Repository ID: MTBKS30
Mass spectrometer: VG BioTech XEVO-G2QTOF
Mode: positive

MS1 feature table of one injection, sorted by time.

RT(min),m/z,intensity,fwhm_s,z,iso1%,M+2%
14.75,161.968,2.1e2,2,-,-,-
14.76,136.954,2.2e2,3,-,-,-
14.77,154.989,1.7e2,3,-,-,-
14.77,128.972,1.6e2,7,-,-,-
14.78,186.982,2.1e2,3,-,-,-
14.78,89.942,1.9e2,5,-,-,-
14.78,171.991,1.4e2,6,-,-,-
14.82,184.984,3.3e2,3,-,-,-
14.84,303.881,1.4e2,5,-,-,-
14.85,136.951,2.3e2,7,-,-,-
14.85,131.971,2.1e2,3,-,-,-
14.86,184.987,3.3e2,2,-,-,-
14.86,145.956,2.0e2,2,-,-,-
14.86,140.996,1.6e2,4,-,-,-
14.86,187.966,1.4e2,4,-,-,-
14.86,164.945,1.3e2,2,-,-,-
14.87,154.968,1.9e2,2,-,-,-
14.90,147.931,1.9e2,3,-,-,-
14.91,142.960,3.5e2,5,-,-,-
14.91,161.969,1.8e2,9,-,-,-
14.91,153.129,1.5e2,2,-,-,-
14.92,169.979,1.2e2,4,-,-,-
14.93,184.986,2.6e2,4,-,-,-
14.93,241.882,1.4e2,5,-,-,-
14.93,186.992,1.3e2,3,-,-,-
14.96,297.076,1.3e2,5,-,-,-
14.96,146.956,1.6e2,2,-,-,-
14.97,172.977,1.4e2,6,-,-,-
14.98,96.963,1.4e2,5,-,-,-
